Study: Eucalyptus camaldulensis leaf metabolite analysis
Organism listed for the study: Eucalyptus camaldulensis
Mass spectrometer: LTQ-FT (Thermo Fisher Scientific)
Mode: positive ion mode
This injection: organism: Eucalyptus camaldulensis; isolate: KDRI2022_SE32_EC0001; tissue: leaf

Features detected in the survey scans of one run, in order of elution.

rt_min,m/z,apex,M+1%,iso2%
20.84,205.094,6.4e4,-,-
20.84,839.162,1.7e4,62,-
20.87,913.289,1.6e4,-,-
20.90,246.124,4.9e4,-,-
20.90,711.261,3.5e4,45,-
20.90,609.229,3.3e4,25,-
20.90,409.176,3.2e4,30,-
20.90,1007.185,2.9e4,46,-
20.90,1157.180,2.4e4,39,-
20.90,453.296,1.5e4,-,-
20.90,246.120,1.2e4,-,-
20.90,246.122,1.1e4,-,-
20.92,607.266,1.5e4,-,-
20.92,206.098,1.4e4,-,-
20.92,549.221,1.1e4,-,-
20.95,205.099,4.9e4,-,-
20.95,625.261,2.1e4,-,-
20.95,571.286,1.1e4,-,-
20.98,555.291,5.8e4,25,-
20.98,989.110,3.3e4,47,12
20.98,595.250,3.3e4,-,-
20.98,989.150,2.5e4,48,17
20.98,565.239,2.2e4,-,-
20.98,553.276,1.9e4,-,-
20.98,345.131,1.9e4,-,-
20.98,647.303,1.0e4,-,-
21.01,373.183,1.4e4,-,-
21.01,529.239,1.2e4,-,-
21.04,820.122,1.1e4,-,-
21.14,802.096,2.9e4,-,-
21.14,807.052,1.7e4,-,-
21.14,1043.193,1.3e4,-,-
21.17,803.115,2.7e4,29,-
21.17,802.069,2.4e4,47,16
21.20,808.070,1.3e4,-,-
21.23,309.998,3.6e4,-,-
21.23,271.188,2.0e4,-,-
21.23,311.995,1.3e4,-,-
21.26,807.023,1.3e4,40,-
21.29,802.112,7.4e4,-,-
21.29,807.067,4.2e4,-,-
21.29,804.058,3.9e4,-,-
21.29,767.074,2.5e4,38,-
21.29,803.095,1.7e4,30,18
21.32,380.032,4.5e4,20,-
21.32,379.039,1.9e4,-,-
21.32,947.092,1.4e4,82,-
21.32,453.045,1.0e4,-,-
21.36,970.118,1.2e4,44,-
21.39,235.177,4.0e4,15,-
21.39,832.569,1.7e4,66,-
21.39,307.998,1.3e4,-,-
21.42,905.257,2.7e4,41,-
21.42,386.201,1.5e4,-,-
21.49,386.202,5.1e4,-,-
21.49,804.560,4.1e4,20,-
21.49,380.032,3.5e4,-,-
21.49,988.143,1.5e4,60,-
21.49,824.571,1.5e4,50,-
21.49,804.015,1.1e4,91,-
21.53,759.199,6.2e4,43,11
21.53,271.188,2.4e4,-,-
21.53,781.181,1.6e4,-,-
21.53,759.160,1.4e4,37,-
21.53,236.184,1.4e4,-,-
21.56,805.061,1.6e4,-,-
21.56,759.186,1.6e4,54,-
21.56,804.042,1.2e4,-,-
21.60,257.186,2.7e4,-,-
21.60,257.181,1.2e4,-,-
21.60,811.403,1.1e4,-,-
21.65,460.239,4.7e4,29,11
21.65,378.025,3.0e4,-,-
21.65,373.183,1.3e4,-,-
21.65,487.143,1.0e4,-,-
21.67,380.032,4.8e4,-,-
21.67,376.043,1.3e4,-,-
21.67,311.995,1.3e4,-,-
21.67,380.022,1.2e4,-,-
21.70,460.239,6.4e4,21,8
21.70,425.202,1.8e4,-,-
21.70,462.219,1.7e4,-,-
21.70,467.174,1.6e4,-,-
21.70,462.228,1.5e4,-,-
21.70,465.180,1.2e4,25,-
21.70,265.143,1.1e4,-,-
21.70,460.225,1.1e4,-,-
21.72,835.359,3.1e4,29,-
21.72,352.196,1.8e4,-,-
21.72,830.403,1.7e4,-,-
21.72,427.196,1.6e4,-,-
21.72,426.165,1.5e4,-,-
21.72,529.160,1.4e4,-,-
21.72,386.207,1.4e4,-,-
21.72,245.091,1.3e4,-,-
21.76,759.327,4.8e4,42,-
21.76,386.192,2.5e4,14,-
21.76,391.154,1.7e4,-,-
21.76,388.149,1.4e4,-,-
21.79,691.316,5.1e4,-,-
21.79,725.321,3.9e4,-,-
21.79,754.372,2.6e4,42,-
21.79,391.147,2.4e4,17,-
21.79,357.143,2.0e4,11,-
21.79,453.128,2.0e4,-,-
21.79,833.365,1.8e4,35,-
21.79,591.326,1.3e4,-,-
21.79,799.358,1.3e4,-,-
21.79,357.149,1.2e4,-,-
21.79,425.168,1.2e4,-,-
21.79,403.197,1.1e4,-,-
21.79,352.188,1.1e4,-,-
21.88,450.197,1.5e4,-,-
21.88,425.202,1.3e4,-,-
21.88,455.153,1.1e4,-,-
21.88,311.995,1.1e4,-,-
21.94,377.178,2.1e4,-,-
21.94,353.121,1.6e4,-,-
21.99,1086.165,1.3e4,41,-
22.02,529.153,2.1e4,-,-
22.02,524.198,1.2e4,-,-
22.02,502.119,1.2e4,-,-
22.05,420.150,1.7e4,-,-
22.07,317.157,1.5e4,-,-
22.07,507.075,1.1e4,-,-
22.10,333.152,1.4e4,-,-
22.10,504.114,1.2e4,-,-
22.13,517.155,1.1e4,-,-
22.17,380.032,3.9e4,-,-
22.17,309.998,3.8e4,-,-
22.17,379.039,1.8e4,-,-
22.17,311.995,1.2e4,-,-
22.20,420.150,4.4e4,18,-
22.20,425.106,3.6e4,-,-
22.20,385.113,1.8e4,-,-
22.23,366.211,2.5e4,-,-
22.23,347.131,1.8e4,-,-
22.23,342.176,1.8e4,-,-
22.26,372.170,1.3e4,-,-
22.29,331.175,6.2e4,25,-
22.29,380.032,4.6e4,28,-
22.29,373.184,2.6e4,-,-
22.31,368.159,1.6e4,-,-
22.34,371.158,4.2e4,15,-
22.34,810.373,2.3e4,88,-
22.34,366.203,2.3e4,18,-
22.34,433.138,2.2e4,-,-
22.34,331.168,2.2e4,-,-
22.34,697.365,1.9e4,-,-
22.34,610.260,1.8e4,-,-
22.34,719.346,1.8e4,43,-
22.34,605.341,1.6e4,-,-
22.34,469.354,1.4e4,-,-
22.34,439.156,1.2e4,-,-
22.34,431.153,1.2e4,-,-
22.34,426.197,1.1e4,-,-
22.34,493.155,1.0e4,-,-
22.41,308.002,3.5e4,-,-
22.41,271.188,1.9e4,-,-
22.41,493.156,1.2e4,-,-
22.43,804.127,1.4e4,-,-
22.43,236.184,1.4e4,-,-
22.46,810.902,2.5e4,-,-
22.46,271.189,1.7e4,-,-
22.49,406.171,1.8e4,-,-
22.49,508.538,1.1e4,-,-
22.52,377.178,5.0e4,21,-
22.52,937.096,3.1e4,44,-
22.52,954.122,2.5e4,59,-
22.52,959.078,1.5e4,41,-
22.52,317.121,1.3e4,-,-
22.55,308.001,3.2e4,-,-
22.55,372.223,1.3e4,-,-
22.55,367.196,1.1e4,-,-
22.63,825.077,2.6e4,28,-
22.63,501.194,1.5e4,-,-
22.66,820.122,5.1e4,28,-
22.66,389.178,2.6e4,25,-
22.66,465.194,1.6e4,-,-
22.66,821.105,1.3e4,33,-
22.66,820.105,1.0e4,-,-
22.70,531.205,2.4e4,-,-
22.70,526.250,2.0e4,-,-
22.70,369.152,1.7e4,-,-
22.75,433.138,2.6e4,-,-
22.75,377.042,2.4e4,-,-
22.75,367.215,2.1e4,-,-
22.77,372.171,6.0e4,14,-
22.77,366.203,3.4e4,-,-
22.77,380.032,3.3e4,-,-
22.77,349.186,1.7e4,-,-
22.77,697.333,1.7e4,47,-
22.77,368.160,1.5e4,-,-
22.77,331.175,1.5e4,-,-
22.77,235.097,1.2e4,-,-
22.79,719.347,7.3e4,51,-
22.79,371.158,6.9e4,20,-
22.79,605.341,4.3e4,30,-
22.79,765.172,2.0e4,-,-
22.79,719.313,1.4e4,47,-
